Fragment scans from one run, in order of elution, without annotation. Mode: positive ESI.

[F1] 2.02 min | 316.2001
-----
123.042(0.52)
153.134(0.45)
159.066(0.26)
173.130(0.32)
175.055(0.32)
176.088(0.16)
216.118(1.00)
-----

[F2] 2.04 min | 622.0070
-----
95.048(0.43)
200.117(0.44)
225.863(0.38)
227.917(0.39)
245.947(0.39)
283.048(0.37)
288.932(0.41)
325.312(0.48)
331.952(0.55)
333.952(0.70)
334.933(0.49)
378.927(0.45)
415.975(0.50)
475.991(0.43)
498.893(0.41)
540.001(1.00)
548.083(0.43)
559.027(0.40)
-----

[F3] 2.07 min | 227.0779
-----
99.045(0.29)
126.027(0.21)
129.040(0.38)
139.035(1.00)
151.040(0.30)
153.039(0.31)
165.925(0.34)
174.025(0.43)
176.996(0.26)
184.968(0.25)
185.011(0.34)
189.035(0.38)
192.037(0.42)
207.043(0.21)
209.038(0.28)
215.017(0.27)
220.028(0.25)
222.987(0.40)
-----

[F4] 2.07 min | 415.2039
-----
129.053(0.23)
133.086(0.42)
141.055(0.22)
151.106(0.14)
153.052(0.14)
185.080(0.32)
195.123(0.22)
215.090(1.00)
229.106(0.26)
233.108(0.13)
241.098(0.15)
259.119(0.48)
299.172(0.16)
305.155(0.14)
347.169(0.16)
375.064(0.16)
383.189(0.88)
411.051(0.13)
-----

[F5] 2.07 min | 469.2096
-----
115.073(0.17)
239.059(0.13)
259.012(0.09)
271.018(0.15)
287.119(0.15)
292.122(0.19)
302.097(0.11)
325.794(0.16)
330.920(0.08)
331.083(0.14)
363.164(0.12)
412.846(0.08)
413.225(0.06)
421.009(0.09)
446.960(0.13)
449.159(0.13)
467.194(1.00)
-----

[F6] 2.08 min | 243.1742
-----
102.090(1.00)
103.096(0.26)
123.113(0.21)
147.049(0.57)
168.054(0.47)
175.058(0.30)
184.101(0.32)
199.922(0.07)
207.051(0.42)
224.135(0.35)
234.092(0.38)
-----

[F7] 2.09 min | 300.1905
-----
89.061(0.04)
107.068(0.02)
133.085(0.13)
133.129(0.02)
177.114(0.11)
178.114(0.02)
195.121(0.02)
212.926(0.02)
215.029(0.02)
227.084(0.02)
227.103(0.02)
239.151(0.02)
255.159(0.02)
275.072(0.02)
283.174(1.00)
283.252(0.02)
284.177(0.09)
285.175(0.02)
-----

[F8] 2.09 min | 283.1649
-----
89.058(0.73)
98.987(0.14)
131.071(0.22)
133.083(1.00)
134.084(0.15)
135.102(0.29)
151.102(0.21)
177.112(0.40)
181.123(0.12)
195.053(0.15)
222.106(0.12)
230.933(0.10)
239.143(0.18)
248.918(0.13)
251.085(0.23)
263.895(0.16)
264.904(0.14)
273.113(0.11)
-----

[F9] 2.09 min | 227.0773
-----
116.077(0.48)
122.031(0.83)
139.037(1.00)
141.045(0.44)
147.048(0.70)
149.055(0.61)
153.021(0.43)
160.992(0.43)
167.049(0.67)
184.967(0.46)
185.964(0.42)
189.045(0.74)
192.935(0.61)
197.007(0.52)
203.934(0.53)
210.946(0.42)
217.035(0.52)
223.047(0.41)
-----

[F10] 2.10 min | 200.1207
-----
93.067(0.61)
95.079(1.00)
96.090(0.71)
113.962(0.43)
139.166(0.09)
154.122(0.93)
163.151(0.12)
182.115(0.91)
189.043(0.38)
195.039(0.24)
-----

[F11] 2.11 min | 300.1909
-----
89.059(0.09)
107.068(0.01)
133.084(0.11)
133.116(0.01)
134.090(0.01)
177.111(0.07)
195.120(0.02)
206.902(0.02)
221.138(0.01)
221.165(0.02)
239.158(0.02)
282.227(0.01)
283.174(1.00)
283.221(0.02)
283.270(0.02)
284.178(0.14)
285.176(0.03)
-----

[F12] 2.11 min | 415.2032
-----
107.071(0.30)
109.029(0.26)
129.055(0.28)
133.090(0.18)
141.043(0.21)
151.098(0.51)
153.053(0.56)
171.066(0.59)
185.079(0.36)
198.066(0.17)
215.092(0.55)
259.115(1.00)
260.122(0.17)
261.125(0.31)
347.172(0.28)
356.323(0.17)
383.189(0.92)
384.200(0.24)
-----

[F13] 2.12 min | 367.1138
-----
171.033(0.03)
189.044(0.07)
191.040(0.04)
207.056(0.07)
219.154(0.03)
225.065(0.03)
233.067(0.11)
251.084(0.09)
255.099(0.03)
259.078(0.03)
259.313(0.03)
277.093(0.09)
277.151(0.03)
295.125(0.05)
303.112(0.05)
308.955(0.03)
321.123(1.00)
322.124(0.12)
-----

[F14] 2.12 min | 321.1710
-----
120.057(0.48)
123.078(0.62)
130.060(0.40)
136.078(1.00)
137.999(0.32)
141.090(0.37)
158.113(0.77)
188.072(0.39)
206.885(0.39)
216.119(0.41)
251.078(0.30)
255.065(0.59)
270.169(0.51)
296.906(0.49)
297.031(0.49)
304.167(0.73)
319.130(0.52)
-----

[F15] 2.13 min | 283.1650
-----
87.048(0.06)
89.058(0.57)
89.095(0.08)
90.064(0.10)
109.026(0.07)
132.887(0.06)
133.084(1.00)
133.125(0.05)
134.072(0.06)
177.112(0.56)
195.118(0.05)
221.139(0.11)
231.927(0.08)
239.149(0.13)
240.155(0.06)
255.078(0.06)
258.989(0.08)
263.906(0.12)
-----

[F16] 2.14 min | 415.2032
-----
89.058(0.20)
97.026(0.23)
99.043(0.30)
109.035(0.23)
133.091(0.25)
149.081(0.34)
153.052(0.39)
171.067(0.33)
185.079(0.36)
215.089(1.00)
217.104(0.20)
259.115(0.65)
321.151(0.26)
321.176(0.23)
321.856(0.25)
347.176(0.24)
383.195(0.39)
394.077(0.26)
-----

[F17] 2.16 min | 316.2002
-----
88.038(0.31)
102.091(1.00)
102.138(0.32)
175.102(0.30)
187.879(0.05)
211.879(0.23)
231.038(0.19)
233.841(0.05)
244.103(0.13)
264.908(0.07)
271.920(0.20)
298.198(0.11)
314.207(0.18)
-----

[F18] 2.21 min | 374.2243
-----
101.057(0.13)
133.081(0.12)
133.117(0.08)
145.083(0.11)
148.064(0.06)
185.079(0.07)
189.109(0.06)
207.123(0.12)
241.860(0.10)
243.054(0.09)
294.364(0.07)
314.064(0.07)
318.886(0.05)
332.224(0.06)
347.105(0.08)
357.212(1.00)
358.214(0.19)
359.212(0.09)
-----

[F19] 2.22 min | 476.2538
-----
87.045(0.14)
97.027(0.14)
172.066(0.10)
173.085(0.09)
177.114(0.21)
185.078(0.15)
185.104(0.10)
186.083(0.13)
195.122(0.21)
209.082(0.12)
215.094(0.35)
229.105(0.28)
259.115(0.23)
303.146(0.17)
314.839(0.11)
404.375(0.10)
427.216(1.00)
428.222(0.24)
-----

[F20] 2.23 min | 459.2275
-----
89.059(0.23)
133.086(0.30)
141.051(0.17)
149.081(0.15)
153.055(0.34)
171.060(0.27)
177.110(0.16)
185.081(0.35)
195.122(0.27)
215.091(1.00)
229.106(0.38)
229.141(0.14)
259.117(0.84)
303.142(0.30)
322.158(0.12)
347.172(0.16)
427.218(0.69)
428.243(0.14)
-----

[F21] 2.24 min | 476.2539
-----
109.026(0.14)
133.088(0.09)
153.050(0.10)
177.111(0.17)
185.081(0.35)
185.114(0.08)
186.083(0.10)
195.127(0.12)
215.089(0.26)
229.108(0.09)
239.148(0.12)
249.096(0.08)
259.119(0.45)
260.121(0.09)
303.145(0.37)
427.218(1.00)
428.220(0.15)
459.259(0.09)
-----

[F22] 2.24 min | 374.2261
-----
88.039(0.13)
101.059(0.14)
133.088(0.13)
177.121(0.15)
189.111(0.22)
190.111(0.08)
195.126(0.11)
207.129(0.17)
225.133(0.09)
240.135(0.10)
268.959(0.09)
311.891(0.11)
322.099(0.08)
357.213(1.00)
357.984(0.10)
358.214(0.35)
358.891(0.09)
374.230(0.16)
-----

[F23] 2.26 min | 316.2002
-----
102.088(0.77)
105.034(0.30)
142.102(0.28)
149.062(0.27)
162.092(0.33)
182.059(0.29)
185.081(0.37)
194.053(0.45)
197.079(0.57)
209.079(1.00)
220.072(0.37)
233.088(0.31)
235.092(0.66)
246.131(0.27)
263.088(0.27)
264.098(0.27)
277.077(0.57)
281.100(0.58)
-----

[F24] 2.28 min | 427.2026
-----
89.060(0.19)
109.027(0.21)
125.090(0.16)
133.087(0.23)
146.027(0.17)
151.094(0.20)
153.053(0.35)
171.063(0.39)
195.126(0.17)
198.077(0.16)
203.102(0.17)
215.092(1.00)
229.104(0.28)
259.118(0.85)
295.842(0.17)
303.142(0.62)
304.145(0.44)
331.056(0.18)
-----

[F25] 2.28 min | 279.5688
-----
97.031(0.14)
125.061(0.14)
171.058(0.14)
185.081(0.53)
186.086(0.19)
203.020(0.14)
207.056(0.15)
219.016(0.43)
223.051(0.28)
232.066(0.40)
233.044(0.13)
259.065(0.32)
265.039(0.13)
268.072(1.00)
268.229(0.18)
269.067(0.16)
269.935(0.18)
277.083(0.16)
-----

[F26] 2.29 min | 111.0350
-----
88.022(1.00)
93.042(0.25)
93.069(0.29)
97.026(0.44)
-----

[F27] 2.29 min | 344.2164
-----
89.058(0.05)
133.085(0.18)
177.112(0.10)
185.082(0.01)
195.124(0.01)
221.136(0.01)
239.153(0.02)
283.176(0.04)
327.201(1.00)
328.205(0.18)
329.209(0.03)
-----

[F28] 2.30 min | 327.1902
-----
89.059(0.62)
133.085(1.00)
170.062(0.05)
175.100(0.05)
177.112(0.68)
178.110(0.04)
178.132(0.04)
221.141(0.06)
223.053(0.11)
226.171(0.05)
239.145(0.09)
240.152(0.09)
247.091(0.04)
259.066(0.04)
283.172(0.09)
294.954(0.04)
305.086(0.04)
318.052(0.05)
-----

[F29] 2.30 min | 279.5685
-----
97.026(0.30)
109.033(0.29)
116.991(0.32)
122.973(0.25)
167.043(0.32)
185.081(0.97)
186.076(0.38)
202.117(0.26)
203.049(0.30)
207.026(0.30)
219.071(0.39)
249.104(0.97)
259.063(0.87)
261.133(0.25)
268.073(1.00)
268.208(0.25)
269.071(0.25)
277.076(0.52)
-----

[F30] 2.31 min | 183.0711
-----
97.966(0.13)
125.056(0.16)
131.972(0.23)
139.054(0.31)
148.967(0.10)
153.049(0.17)
159.031(0.17)
159.969(0.21)
159.988(0.11)
161.064(1.00)
165.087(0.06)
179.982(0.24)
181.063(0.08)
-----

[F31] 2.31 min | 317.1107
-----
194.059(0.48)
197.077(0.98)
201.124(0.32)
207.099(0.31)
209.080(1.00)
212.058(0.44)
221.932(0.60)
227.096(0.33)
234.145(0.30)
249.091(0.27)
251.095(0.54)
251.903(0.38)
263.086(0.41)
271.081(0.46)
281.095(0.32)
303.227(0.36)
315.156(0.67)
315.174(0.56)
-----

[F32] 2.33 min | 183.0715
-----
97.969(0.31)
98.974(0.22)
113.961(0.19)
136.996(0.14)
139.051(0.26)
141.955(0.15)
144.000(0.21)
145.017(0.23)
152.067(0.05)
154.883(0.04)
159.968(0.39)
160.968(0.19)
161.066(1.00)
165.007(0.14)
169.051(0.19)
177.982(0.04)
-----

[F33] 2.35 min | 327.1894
-----
89.057(0.38)
107.068(0.52)
133.061(0.18)
133.084(1.00)
175.104(0.14)
177.112(0.18)
196.074(0.29)
211.072(0.13)
220.087(0.25)
239.150(0.16)
242.904(0.13)
248.933(0.16)
271.127(0.25)
275.920(0.13)
276.900(0.13)
283.185(0.24)
290.279(0.18)
311.195(0.14)
-----

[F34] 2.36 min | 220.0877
-----
132.956(0.17)
176.070(1.00)
184.969(0.06)
193.037(0.24)
198.079(0.74)
207.064(0.15)
-----

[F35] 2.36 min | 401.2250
-----
89.058(0.19)
101.059(0.15)
133.084(1.00)
145.084(0.87)
157.085(0.14)
163.095(0.22)
177.113(0.22)
187.096(0.16)
189.111(0.13)
215.137(0.14)
242.155(0.15)
251.149(0.20)
251.175(0.15)
309.897(0.13)
313.204(0.15)
314.858(0.12)
331.204(0.17)
387.875(0.13)
-----

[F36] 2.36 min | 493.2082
-----
170.095(0.21)
185.082(0.29)
207.090(0.17)
219.018(0.24)
246.115(0.23)
253.153(0.29)
271.926(0.27)
295.071(0.27)
325.012(0.29)
406.028(0.21)
412.008(0.24)
419.128(0.24)
421.218(0.23)
423.221(1.00)
437.189(0.16)
445.034(0.21)
451.278(0.24)
454.311(0.32)
-----

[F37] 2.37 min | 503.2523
-----
133.085(0.24)
141.052(0.14)
153.053(0.43)
171.064(0.25)
177.112(0.23)
185.081(0.30)
195.122(0.23)
215.089(0.46)
217.107(0.10)
229.105(0.19)
239.149(0.14)
259.115(1.00)
260.120(0.19)
273.131(0.26)
303.144(0.62)
347.170(0.21)
471.244(0.56)
472.251(0.34)
-----

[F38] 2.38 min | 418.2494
-----
133.083(0.10)
145.084(0.04)
161.133(0.03)
177.113(0.13)
189.108(0.08)
207.129(0.03)
233.139(0.03)
255.100(0.03)
271.116(0.03)
282.098(0.03)
283.170(0.02)
284.169(0.02)
295.178(0.03)
329.889(0.03)
401.238(1.00)
401.311(0.04)
402.242(0.12)
403.243(0.03)
-----

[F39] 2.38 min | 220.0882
-----
162.004(0.13)
167.064(0.17)
175.064(0.24)
176.071(0.36)
182.954(0.16)
183.988(0.13)
189.076(0.19)
198.040(0.16)
198.081(1.00)
207.049(0.04)
-----

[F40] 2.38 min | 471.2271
-----
123.004(0.16)
127.038(0.21)
133.083(0.22)
153.056(0.93)
185.077(0.33)
195.117(0.20)
196.128(0.18)
215.095(0.57)
229.105(0.18)
239.150(0.24)
259.118(1.00)
260.122(0.22)
271.111(0.20)
303.137(0.23)
303.169(0.19)
347.172(0.43)
392.209(0.24)
424.213(0.14)
-----

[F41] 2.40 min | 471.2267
-----
129.054(0.15)
133.087(0.17)
141.056(0.26)
153.056(0.81)
185.083(0.15)
195.117(0.26)
197.078(0.29)
215.090(0.40)
216.094(0.31)
220.102(0.20)
224.002(0.17)
229.108(0.22)
259.118(1.00)
260.125(0.29)
273.128(0.18)
303.141(0.95)
304.145(0.34)
347.170(0.47)
-----

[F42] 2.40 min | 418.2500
-----
133.086(0.21)
145.088(0.04)
151.096(0.04)
177.116(0.05)
189.112(0.08)
195.129(0.05)
219.100(0.04)
240.056(0.06)
251.150(0.05)
271.108(0.09)
284.109(0.05)
321.083(0.05)
338.394(0.04)
383.254(0.04)
401.235(1.00)
402.238(0.18)
403.237(0.10)
416.196(0.04)
-----

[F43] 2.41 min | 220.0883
-----
104.031(0.25)
120.033(0.19)
154.054(0.50)
161.063(0.05)
167.064(1.00)
176.076(0.25)
180.018(0.16)
182.014(0.04)
196.936(0.13)
198.093(0.20)
-----

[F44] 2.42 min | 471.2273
-----
131.070(0.12)
133.086(0.20)
153.052(0.32)
175.092(0.18)
185.087(0.14)
195.120(0.23)
215.087(0.33)
229.109(0.14)
239.149(0.12)
241.109(0.19)
259.119(0.99)
260.115(0.18)
271.114(0.28)
285.135(0.10)
303.143(1.00)
304.150(0.18)
347.175(0.60)
399.062(0.12)
-----

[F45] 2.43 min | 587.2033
-----
207.050(0.05)
277.058(0.04)
295.869(0.04)
303.071(0.04)
339.102(0.04)
347.099(0.06)
391.126(0.12)
403.126(0.03)
409.143(0.07)
435.151(0.09)
453.161(0.04)
497.180(0.04)
525.263(0.04)
528.267(0.04)
541.219(1.00)
542.220(0.41)
543.230(0.07)
585.279(0.05)
-----

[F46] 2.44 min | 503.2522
-----
109.027(0.08)
133.085(0.14)
151.097(0.19)
153.053(0.27)
171.063(0.14)
195.124(0.29)
197.079(0.14)
215.091(0.27)
239.144(0.09)
241.105(0.09)
259.117(0.56)
303.144(1.00)
304.143(0.15)
321.156(0.15)
347.171(0.64)
348.174(0.12)
391.190(0.09)
471.246(0.22)
-----

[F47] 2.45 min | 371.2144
-----
89.059(0.49)
91.073(0.05)
131.068(0.10)
133.085(1.00)
134.093(0.06)
151.109(0.04)
177.112(0.87)
178.115(0.07)
193.102(0.04)
221.134(0.13)
239.151(0.09)
249.101(0.04)
283.175(0.23)
308.914(0.05)
327.199(0.06)
327.232(0.04)
331.153(0.04)
369.217(0.05)
-----

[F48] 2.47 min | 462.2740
-----
133.086(0.13)
145.085(0.16)
151.038(0.10)
169.065(0.03)
189.111(0.04)
193.044(0.04)
195.128(0.07)
207.123(0.04)
239.145(0.04)
303.087(0.58)
304.088(0.11)
305.085(0.06)
357.215(0.03)
393.209(0.11)
394.213(0.05)
445.263(1.00)
445.308(0.06)
446.265(0.28)
-----

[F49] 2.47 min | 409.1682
-----
206.081(0.33)
233.066(0.44)
237.125(0.36)
246.112(0.36)
263.166(0.33)
313.197(0.25)
316.810(0.35)
332.866(0.30)
344.133(0.28)
349.072(0.29)
369.141(0.32)
375.037(0.25)
386.998(0.27)
387.866(0.45)
389.890(0.26)
390.935(0.26)
402.145(0.27)
407.187(1.00)
-----

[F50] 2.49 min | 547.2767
-----
133.085(0.24)
153.054(0.31)
185.081(0.12)
195.122(0.20)
197.079(0.14)
215.092(0.30)
229.106(0.12)
239.148(0.20)
241.106(0.13)
259.118(0.72)
273.132(0.13)
293.126(0.17)
303.144(1.00)
304.147(0.09)
347.170(0.57)
391.196(0.23)
515.271(0.43)
516.270(0.13)
-----

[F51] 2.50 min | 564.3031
-----
97.028(0.08)
133.085(0.30)
153.055(0.17)
171.064(0.10)
177.111(0.11)
195.121(0.12)
215.092(0.18)
239.148(0.17)
259.117(0.46)
273.132(0.10)
293.124(0.25)
303.143(0.54)
317.160(0.10)
347.169(0.58)
391.197(0.24)
515.270(1.00)
516.271(0.26)
547.295(0.11)
-----

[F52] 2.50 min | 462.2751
-----
89.054(0.03)
133.086(0.09)
145.087(0.03)
151.039(0.06)
163.095(0.03)
177.110(0.05)
189.112(0.03)
195.122(0.05)
221.135(0.03)
239.153(0.02)
290.105(0.03)
303.087(0.25)
304.086(0.05)
357.214(0.04)
445.264(1.00)
446.272(0.17)
447.264(0.03)
460.200(0.02)
-----

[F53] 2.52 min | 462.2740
-----
101.060(0.05)
133.086(0.21)
145.088(0.06)
177.108(0.11)
195.122(0.04)
207.133(0.03)
239.151(0.04)
283.181(0.06)
303.087(0.05)
357.226(0.03)
365.067(0.03)
398.038(0.03)
404.451(0.03)
445.263(1.00)
446.266(0.19)
446.827(0.03)
446.855(0.03)
447.281(0.08)
-----

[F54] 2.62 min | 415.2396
-----
89.057(0.22)
107.070(0.09)
123.040(0.12)
133.084(1.00)
134.092(0.10)
177.113(0.34)
187.009(0.12)
239.152(0.11)
281.081(0.11)
283.178(0.27)
293.125(0.11)
315.139(0.43)
327.189(0.14)
334.114(0.11)
357.120(0.13)
371.227(0.15)
394.122(0.12)
397.241(0.10)
-----

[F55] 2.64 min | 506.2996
-----
101.058(0.06)
133.086(0.15)
134.085(0.05)
145.081(0.04)
177.034(0.05)
177.115(0.08)
195.121(0.12)
233.140(0.05)
315.139(0.07)
334.114(0.04)
383.013(0.05)
433.084(0.05)
451.693(0.04)
466.314(0.05)
487.560(0.06)
489.291(1.00)
490.295(0.35)
491.298(0.08)
-----

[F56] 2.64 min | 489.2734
-----
133.085(0.43)
177.111(0.42)
189.114(0.69)
207.983(0.24)
217.103(0.19)
221.134(0.28)
251.146(0.21)
283.174(0.19)
299.118(0.45)
305.122(0.19)
315.135(1.00)
317.159(0.19)
342.076(0.21)
391.200(0.22)
424.829(0.26)
426.041(0.22)
432.140(0.23)
487.236(0.30)
-----

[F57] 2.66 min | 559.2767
-----
133.086(0.06)
177.110(0.03)
185.075(0.03)
215.094(0.04)
229.107(0.07)
259.117(0.13)
281.081(0.03)
285.142(0.03)
303.145(0.21)
304.143(0.08)
317.164(0.04)
347.168(0.16)
354.962(0.03)
388.376(0.03)
391.194(0.06)
556.303(1.00)
557.251(0.04)
557.301(0.32)
-----

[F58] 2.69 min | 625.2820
-----
167.070(0.22)
189.102(0.19)
255.924(0.12)
290.935(0.13)
299.119(0.13)
315.137(0.16)
324.102(0.16)
329.164(0.61)
331.946(0.12)
337.149(0.53)
372.939(0.13)
475.999(0.13)
555.301(0.48)
556.305(0.12)
622.027(1.00)
622.364(0.17)
623.026(0.37)
623.387(0.12)
-----

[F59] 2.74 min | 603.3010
-----
133.083(0.08)
153.053(0.18)
197.079(0.09)
229.112(0.11)
241.109(0.12)
249.112(1.00)
250.116(0.30)
251.123(0.17)
267.122(0.37)
268.124(0.12)
269.124(0.11)
285.132(0.10)
303.144(0.19)
337.146(0.08)
347.170(0.23)
391.193(0.27)
435.225(0.10)
600.334(0.19)
-----

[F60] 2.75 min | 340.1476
-----
89.058(0.95)
107.068(0.58)
133.085(0.85)
151.095(0.91)
153.053(0.93)
177.113(0.37)
195.122(1.00)
197.080(0.30)
219.078(0.27)
239.150(0.58)
259.114(0.29)
283.176(0.44)
303.144(0.52)
304.151(0.29)
327.200(0.31)
329.110(0.25)
337.658(0.54)
338.155(0.96)
-----

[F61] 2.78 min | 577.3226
-----
133.085(1.00)
145.083(0.33)
177.114(0.41)
182.057(0.15)
187.101(0.14)
189.113(0.67)
221.135(0.19)
223.012(0.15)
233.133(0.22)
239.148(0.24)
243.017(0.15)
295.179(0.16)
315.142(0.17)
317.157(0.22)
346.059(0.14)
383.228(0.13)
405.215(0.26)
529.278(0.18)
-----

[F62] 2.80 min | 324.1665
-----
87.046(0.98)
89.060(0.81)
97.030(0.41)
113.060(0.48)
133.085(0.58)
151.099(0.82)
153.058(0.78)
163.075(0.42)
179.070(0.51)
239.151(0.78)
241.105(1.00)
256.822(0.53)
259.115(0.74)
259.138(0.48)
283.174(0.46)
290.102(0.49)
322.144(0.49)
322.657(0.53)
-----

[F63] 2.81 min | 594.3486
-----
87.047(0.07)
101.059(0.07)
133.083(0.38)
198.086(0.09)
303.099(0.07)
327.204(0.09)
359.683(0.07)
397.109(0.08)
427.334(0.07)
437.155(0.07)
445.162(0.06)
525.282(0.09)
525.306(0.08)
530.727(0.06)
547.232(0.09)
576.203(0.07)
577.340(1.00)
578.351(0.25)
-----

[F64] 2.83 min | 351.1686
-----
89.059(0.22)
129.050(0.36)
133.087(0.53)
151.095(0.23)
153.057(0.31)
173.077(0.93)
177.114(0.18)
195.124(0.18)
197.079(0.23)
215.093(0.22)
217.105(0.95)
261.133(1.00)
286.137(0.17)
303.141(0.27)
305.157(0.27)
335.156(0.19)
347.170(0.77)
349.185(0.27)
-----

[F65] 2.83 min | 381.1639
-----
129.050(0.45)
133.084(0.38)
160.057(0.45)
173.077(0.97)
189.044(0.47)
207.053(0.82)
217.104(1.00)
233.069(0.76)
241.108(0.37)
251.080(0.61)
261.129(0.81)
277.096(0.52)
305.154(0.47)
347.171(0.60)
349.183(0.45)
357.180(0.46)
359.163(0.62)
365.162(0.73)
-----

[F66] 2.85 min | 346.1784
-----
81.032(0.28)
89.058(0.62)
95.049(0.33)
113.058(0.30)
125.059(0.51)
133.084(1.00)
151.095(0.57)
153.053(0.72)
195.121(0.38)
239.147(0.67)
241.109(0.29)
248.939(0.21)
259.115(0.43)
283.177(0.36)
285.137(0.22)
314.102(0.22)
326.102(0.27)
344.151(0.50)
-----

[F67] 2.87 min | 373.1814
-----
89.058(0.21)
99.043(0.14)
125.056(0.15)
129.050(0.17)
133.084(0.27)
153.054(0.27)
173.078(0.82)
195.125(0.28)
217.104(1.00)
239.152(0.18)
241.105(0.20)
261.130(0.82)
273.133(0.19)
283.173(0.16)
285.129(0.15)
305.158(0.64)
349.191(0.34)
373.182(0.16)
-----

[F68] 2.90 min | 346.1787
-----
89.060(0.23)
107.068(0.38)
109.030(0.47)
129.056(0.20)
133.087(1.00)
195.121(0.70)
197.076(0.20)
217.109(0.22)
233.071(0.21)
239.156(0.39)
267.098(0.21)
283.136(0.27)
300.225(0.28)
303.151(0.20)
304.231(0.19)
323.152(0.23)
327.208(0.28)
344.152(0.94)
-----

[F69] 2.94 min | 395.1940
-----
87.043(0.17)
89.057(0.38)
109.029(0.32)
133.085(0.48)
151.096(0.20)
153.056(0.21)
173.079(0.26)
195.124(0.20)
217.103(1.00)
239.151(0.26)
241.106(0.19)
259.118(0.26)
261.128(0.91)
262.134(0.24)
303.142(0.17)
305.157(0.77)
349.179(0.37)
393.210(0.18)
-----

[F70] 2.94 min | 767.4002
-----
153.052(0.18)
239.147(0.16)
241.106(0.30)
259.122(0.21)
285.133(0.51)
286.138(0.16)
303.143(0.43)
329.156(0.31)
347.171(0.63)
348.176(0.15)
391.197(0.57)
435.223(1.00)
436.226(0.39)
479.251(0.96)
523.274(0.86)
567.300(0.43)
568.302(0.24)
735.401(0.55)
-----

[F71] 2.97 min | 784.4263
-----
109.027(0.17)
133.086(0.24)
153.053(0.45)
177.112(0.18)
241.106(0.20)
285.134(0.43)
303.144(0.41)
329.156(0.22)
347.170(0.56)
391.195(1.00)
392.201(0.16)
403.191(0.18)
435.222(0.93)
436.224(0.16)
479.249(0.87)
523.273(0.51)
735.400(0.77)
736.401(0.32)
-----

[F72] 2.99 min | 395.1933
-----
89.059(0.29)
109.027(0.24)
133.085(0.38)
153.056(0.33)
173.077(0.63)
177.112(0.20)
197.083(0.20)
207.096(0.16)
217.103(1.00)
218.106(0.17)
241.103(0.26)
259.114(0.18)
261.128(0.59)
262.144(0.14)
285.135(0.15)
305.159(0.65)
347.162(0.17)
349.182(0.29)
-----

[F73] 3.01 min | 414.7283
-----
89.059(0.29)
133.084(0.41)
151.094(0.36)
153.055(0.55)
173.077(0.65)
177.111(0.30)
195.119(0.53)
197.080(0.32)
217.104(0.96)
239.151(0.67)
261.130(0.80)
283.178(0.53)
303.141(0.30)
305.158(1.00)
347.169(0.53)
349.185(0.56)
391.193(0.58)
393.206(0.31)
-----

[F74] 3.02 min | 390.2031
-----
89.055(0.32)
125.058(0.22)
127.034(0.25)
133.083(1.00)
151.097(0.44)
153.059(0.58)
177.111(0.23)
226.091(0.23)
229.099(0.27)
239.146(0.86)
259.122(0.42)
283.175(0.27)
303.144(0.58)
348.061(0.25)
349.183(0.22)
352.048(0.29)
354.877(0.22)
388.685(0.82)
-----

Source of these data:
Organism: Homo sapiens
MS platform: maXis
Material: facial skin swab
Extract: ethanol-water 1:1
Method: C18 reverse phase, ESI positive, maXis
Clinical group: healthy
Dataset: Shiseido skin samples
